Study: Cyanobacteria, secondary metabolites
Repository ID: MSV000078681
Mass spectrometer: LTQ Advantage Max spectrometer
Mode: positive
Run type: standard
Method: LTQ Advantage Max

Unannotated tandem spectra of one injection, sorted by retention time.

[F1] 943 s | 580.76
  313.0936|38
  383.9461|22
  384.6572|14
  467.3093|46
  481.5207|14
  485.4082|17
  523.9312|23
  536.9712|45
  562.3362|29
  563.5629|100

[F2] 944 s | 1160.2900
  852.1406|18
  852.8545|10
  869.7325|13
  870.4188|15
  1013.5170|11
  1014.5325|25
  1028.7938|10
  1030.0131|26
  1031.2507|100
  1142.4563|9

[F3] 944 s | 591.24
  338.2757|6
  438.4726|6
  445.7632|12
  518.4857|18
  526.2675|50
  527.1537|100
  528.0701|10
  544.4497|13
  568.9205|20
  569.7726|10

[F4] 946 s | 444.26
  198.1947|7
  226.0102|19
  244.2884|2
  248.1975|2
  316.1287|100
  339.8999|10
  384.1495|3
  400.2368|2
  426.2476|15
  434.3596|8

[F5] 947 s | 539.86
  292.2187|48
  293.1686|94
  313.9930|68
  319.7770|57
  320.8900|100
  321.9302|39
  434.4420|32
  522.1743|73
  523.3047|32
  530.4044|45

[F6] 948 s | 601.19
  455.3470|2
  521.5647|3
  535.1129|28
  535.9017|100

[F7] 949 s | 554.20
  314.0995|3
  316.2207|57
  335.8760|8
  450.0790|6
  535.6853|15
  536.3245|100

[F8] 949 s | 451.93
  206.0725|21
  233.8845|28
  324.2369|64
  333.3781|20
  378.9260|45
  384.2785|21
  392.4112|35
  423.3820|40
  434.1631|100
  442.4664|37

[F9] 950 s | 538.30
  223.1940|19
  291.2979|12
  292.1403|73
  314.1548|53
  316.1312|17
  317.8760|10
  319.9382|100
  434.0092|47
  520.0098|17
  520.7042|16

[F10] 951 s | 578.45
  175.8123|9
  241.1465|14
  338.1378|100
  339.2402|21
  348.0423|9
  378.3304|9
  391.9968|8
  450.1482|12
  549.1117|8
  560.2517|16

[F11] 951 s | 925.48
  384.2413|3
  607.2510|5
  608.3411|9
  680.3824|5
  754.4453|4
  797.7938|7
  798.3997|100
  799.4508|40
  881.3834|20
  882.4373|7

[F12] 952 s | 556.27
  246.1470|79
  316.1067|24
  317.1987|28
  413.2371|36
  441.1325|91
  442.2204|20
  527.1774|45
  528.2649|17
  537.2653|100
  538.2824|17
